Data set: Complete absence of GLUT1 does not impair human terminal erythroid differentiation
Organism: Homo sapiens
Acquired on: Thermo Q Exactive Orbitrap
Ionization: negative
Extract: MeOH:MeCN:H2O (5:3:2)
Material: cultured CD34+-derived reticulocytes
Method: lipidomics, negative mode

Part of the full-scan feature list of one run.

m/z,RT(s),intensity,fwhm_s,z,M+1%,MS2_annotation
832.5111,193,2.2e6,5,1,48,
927.4705,193,5.3e5,4,1,73,
926.4699,193,4.5e5,4,-,-,
734.4777,193,4.3e5,4,-,-,
785.5840,193,3.2e5,5,1,60,
848.4865,193,2.5e5,4,1,50,
202.6341,193,2.2e5,3,-,-,
836.5442,194,4.5e6,5,1,50,PS 40:5; C46H80NO10P [M-H]-
824.5452,194,1.9e6,5,1,48,
773.5343,194,1.7e6,6,1,47,PG 36:2; C42H79O10P [M-H]-
773.5826,194,6.7e5,4,1,46,
710.4769,194,6.0e5,3,-,-,
134.8933,194,4.0e5,7,-,-,
760.4881,194,3.9e5,4,1,41,
895.5064,194,2.2e5,4,1,50,
838.5597,195,5.5e6,7,1,46,
339.3266,195,2.7e6,4,1,24,
1119.7140,195,2.0e6,4,1,76,
862.5601,195,1.6e6,4,1,48,
365.3422,195,1.4e6,3,1,27,
611.4682,195,4.7e5,2,1,42,
841.5348,195,3.0e5,4,1,67,
813.5448,196,5.5e6,5,-,-,
814.5585,196,3.6e6,5,1,35,
887.5614,196,2.7e6,8,1,71,PI 38:3; C47H85O13P [M-H]-
761.5814,197,5.6e7,4,1,46,
764.5548,197,3.9e6,4,1,43,
687.5426,197,3.6e6,4,1,37,
737.5371,197,1.7e6,4,1,47,
796.5493,197,5.9e5,5,1,51,
141.0156,197,4.4e5,4,-,-,
789.5466,197,3.9e5,5,-,-,
914.5902,197,2.2e5,5,-,-,
864.5758,197,6.0e6,5,1,56,C46H80NO8P [M+CH3COO]-
787.5971,197,5.4e6,4,1,47,
790.5607,197,4.8e6,3,-,-,
736.4925,197,4.1e6,5,1,44,C41H72NO8P [M-H]-
724.4928,197,8.4e5,4,-,-,
891.5948,197,8.2e5,4,-,-,
313.0784,197,6.3e5,4,1,21,
852.5751,197,6.2e5,5,1,51,
593.1219,197,6.2e5,4,1,48,
867.5500,197,3.8e5,8,1,67,
297.0469,197,3.2e5,16,-,-,
549.5251,197,2.9e5,7,1,36,
723.4964,197,2.3e5,9,-,-,
1207.7647,197,2.3e5,5,1,87,
840.5756,199,8.6e7,4,1,52,
762.5083,199,9.3e6,5,1,46,PE 38:6; C43H74NO8P [M-H]-
1254.7663,199,4.7e6,4,1,82,
843.5500,199,3.3e6,4,1,48,
915.5986,199,2.9e6,4,1,64,
712.4922,199,2.7e6,4,1,37,
1191.7695,199,2.1e6,4,1,81,
826.5602,199,1.7e6,7,1,54,
1227.7473,199,1.5e6,4,-,-,
775.5970,199,1.2e6,4,-,-,
922.5790,199,1.1e6,4,1,47,
802.5606,199,9.6e5,7,1,50,
817.5385,199,9.3e5,3,-,-,
353.3423,199,7.9e5,4,-,-,
775.5475,199,7.5e5,7,-,-,
793.5338,199,7.3e5,4,1,64,
818.5314,199,7.0e5,7,-,-,
593.3729,199,4.1e5,15,1,43,
794.5701,199,3.7e5,4,-,-,
798.5636,199,3.1e5,5,-,-,
533.3518,199,3.0e5,14,1,45,
1270.7597,199,2.7e5,4,1,85,
816.5759,200,4.7e7,5,1,49,PC 34:2; C42H80NO8P [M+CH3COO]-
866.5909,200,9.4e6,5,1,51,
788.5228,200,8.2e6,5,1,49,
688.4919,200,1.9e6,5,-,-,
720.4975,200,1.7e6,5,-,-,
1189.7560,200,1.1e6,7,1,79,
820.5531,200,8.9e5,5,-,-,
1252.7513,200,6.7e5,4,1,89,
778.5625,200,4.9e5,6,-,-,
869.5657,200,3.6e5,5,-,-,
708.4974,200,3.1e5,5,-,-,
726.5069,200,2.9e5,5,-,-,
812.5821,200,2.8e5,5,1,60,
738.5079,201,3.6e7,4,1,46,
764.5234,201,3.2e7,4,1,48,
714.5077,201,7.5e6,5,1,42,PE 34:2; C39H74NO8P [M-H]-
854.5908,201,3.0e6,4,1,56,
594.5101,201,2.9e6,4,-,-,
804.5762,201,2.7e6,4,1,48,
892.6067,201,9.7e5,6,1,51,
814.5389,201,9.7e5,4,-,-,
165.0397,201,8.8e5,14,-,-,
570.4654,201,6.1e5,5,-,-,
924.5919,201,6.1e5,5,1,48,
149.0083,201,4.8e5,14,-,-,
820.5106,201,4.2e5,5,-,-,
535.4065,201,2.2e5,19,-,-,
555.4414,202,1.1e7,4,-,-,
826.5966,202,9.9e6,4,1,53,
741.5266,202,5.0e6,8,-,-,
789.6128,202,3.8e6,5,-,-,
830.5916,202,2.4e6,5,1,50,
367.3578,202,2.3e6,4,-,-,
746.5132,202,2.3e6,5,1,52,
850.5967,202,2.1e6,5,1,56,C48H85NO9P-
824.5809,202,1.8e6,5,1,54,C46H83NO9P-
800.5812,202,1.1e6,5,1,50,
829.5752,202,6.0e5,8,-,-,
876.6125,202,4.3e5,9,1,65,
791.6213,202,4.1e5,4,-,-,
734.5137,202,3.3e5,5,-,-,
818.5914,204,7.4e7,5,1,49,
1175.7758,204,2.6e7,4,1,82,
722.5128,204,1.4e7,4,1,47,
852.6122,204,1.0e7,8,1,57,
790.5377,204,3.7e6,6,1,52,PE 40:6; C45H78NO8P [M-H]-
1173.7608,204,2.7e6,5,1,90,
821.5653,204,2.4e6,5,1,49,
752.5234,204,2.4e6,5,1,48,
802.5970,204,1.8e6,6,1,43,
1211.7531,204,1.7e6,4,1,78,
772.5286,204,1.0e6,5,1,49,
900.5939,204,9.2e5,6,-,-,
796.5472,204,5.4e5,5,-,-,
728.5234,204,5.0e5,5,-,-,
838.5968,204,2.7e5,8,1,78,
250.1444,204,2.7e5,4,-,-,
868.6070,205,3.2e7,5,1,54,PC 38:4; C46H84NO8P [M+CH3COO]-
748.5284,205,2.1e7,5,1,47,
844.6068,205,2.0e7,4,1,49,PC 36:2; C44H84NO8P [M+CH3COO]-
716.5235,205,4.8e6,4,1,43,
1238.7718,205,3.8e6,4,1,79,
533.4060,205,2.7e6,20,1,43,
894.6223,205,1.2e6,5,1,55,
871.5813,205,1.2e6,5,1,54,
815.6290,205,9.1e5,5,-,-,
287.9946,205,7.3e5,89,1,11,
950.6108,205,4.6e5,5,1,50,
699.5176,205,3.9e5,4,-,-,
841.6464,205,2.8e5,8,-,-,
926.6076,205,2.7e5,6,-,-,
766.5390,206,4.9e7,5,1,48,
742.5387,206,5.8e6,5,1,47,
832.6073,206,4.0e6,5,1,47,
792.5536,206,3.4e6,5,1,50,
828.6111,206,3.3e6,6,1,46,
736.5287,206,2.2e6,5,1,52,
473.3847,206,1.3e6,19,1,38,
840.6124,206,9.9e5,5,1,44,
867.6613,206,7.9e5,4,-,-,
847.5812,206,7.7e5,5,1,44,
829.5360,206,5.6e5,5,-,-,
762.5438,206,3.8e5,5,-,-,
381.3734,206,2.5e5,6,-,-,
804.6126,207,1.0e7,5,1,45,
774.5443,207,2.4e6,6,1,55,
622.5415,207,1.3e6,4,1,40,
878.6286,207,8.7e5,6,1,61,
807.5873,207,8.1e5,7,1,42,
625.5162,207,7.3e5,4,-,-,
873.5951,207,5.8e5,7,-,-,
780.5595,207,4.7e5,4,1,46,
730.5384,207,2.4e5,6,-,-,
730.5748,207,2.4e5,4,-,-,
750.5445,209,4.5e7,4,1,48,
854.6278,209,1.7e7,4,1,53,
830.6275,209,5.4e6,4,1,53,C44H86NO7P [M+CH3COO]-
700.5288,209,1.3e6,4,1,41,
880.6438,209,1.3e6,6,1,68,
896.6385,209,1.2e6,5,1,70,
857.6036,209,1.1e6,6,1,51,
305.1973,209,6.7e5,24,-,-,
547.4219,209,4.4e5,17,1,42,
842.6280,209,3.9e5,5,-,-,
772.5844,209,3.3e5,6,1,38,
936.6308,209,3.2e5,4,1,65,
850.4697,209,2.8e5,4,-,-,
617.4824,209,2.7e5,17,1,48,
817.6471,209,2.4e5,4,-,-,
893.6760,209,2.1e5,3,-,-,
846.6232,210,1.3e7,4,1,52,
776.5599,210,3.8e6,4,1,51,
794.5714,210,2.3e6,4,1,52,PE 40:4; C45H82NO8P [M-H]-
726.5446,210,1.7e6,4,1,44,
874.6544,210,1.6e6,3,1,48,PC 38:1; C46H90NO8P [M+CH3COO]-
849.5977,210,9.0e5,3,-,-,
813.5410,210,7.9e5,4,1,43,
832.5485,210,6.1e5,4,-,-,
822.5775,210,5.8e5,3,-,-,
818.6291,210,4.6e5,3,-,-,
738.5429,210,4.3e5,6,1,37,
928.6275,210,2.9e5,5,-,-,
824.5792,210,2.6e5,4,-,-,
395.3893,210,2.5e5,4,-,-,
633.6193,210,2.1e5,3,-,-,
869.6763,210,2.8e6,3,1,58,
843.6608,210,1.7e6,5,1,56,
764.5599,210,5.5e5,5,1,54,
757.5990,210,5.3e5,3,1,42,
745.5590,210,3.9e5,3,-,-,
873.6440,210,3.7e5,6,-,-,
856.6420,211,4.9e6,5,1,51,
820.5905,211,3.6e5,3,-,-,
882.6596,211,1.3e6,4,1,53,
859.6183,211,8.2e5,3,1,48,
898.6540,211,4.5e5,3,1,57,
834.6042,211,2.7e5,4,-,-,
895.6918,211,2.6e5,3,1,60,
815.5554,211,2.2e5,6,-,-,
778.5760,212,5.5e6,3,1,51,
885.6344,212,2.9e5,4,1,43,
832.6436,213,2.0e6,3,1,50,
796.5863,213,5.3e5,3,1,51,
835.6194,213,4.3e5,3,1,47,
728.5606,213,7.0e5,3,1,50,
766.5752,213,3.7e5,5,1,55,
871.6920,214,1.3e6,4,1,58,
705.5788,214,2.3e5,3,1,37,
847.6457,214,2.1e5,3,1,85,
884.6746,215,3.4e5,3,1,51,
782.6039,216,4.4e5,3,1,39,
704.6212,217,3.2e5,3,1,51,
707.5957,217,2.8e5,3,1,53,
701.5950,228,5.9e5,26,1,51,
163.8394,256,3.6e5,56,-,-,
389.3096,259,1.5e6,86,-,-,
162.8416,259,2.4e5,52,-,-,
164.8388,259,2.3e5,50,-,-,
165.8365,259,3.7e5,54,-,-,
411.1583,260,4.3e5,59,1,23,
390.3129,260,3.8e5,83,-,-,
225.9264,262,3.4e5,52,-,-,
436.2062,265,3.3e5,74,-,-,
435.2027,269,1.3e6,74,-,-,
477.2498,272,3.6e5,73,1,31,
525.2499,277,2.8e5,73,-,-,
209.9486,282,2.4e6,41,1,12,
240.9695,282,3.0e5,44,1,7,
216.8801,283,3.5e5,47,-,-,
189.8608,283,2.8e5,50,-,-,
243.8993,283,1.6e6,28,-,-,
245.8948,283,6.3e5,28,1,4,
217.0028,284,1.6e6,4,1,6,
234.9757,284,1.3e6,30,1,6,
201.0251,284,6.6e5,4,1,11,
170.8325,284,6.1e5,5,1,5,
168.8354,284,4.0e5,4,-,-,
158.9746,285,1.8e6,10,-,-,
141.0159,285,2.5e6,9,1,5,
305.0236,285,2.1e5,2,1,8,
198.8967,286,5.0e5,3,-,-,
200.8923,287,4.5e5,4,-,-,
276.8746,288,5.6e5,4,-,-,
378.2417,288,3.0e5,6,1,20,
810.5301,289,3.4e5,6,1,52,
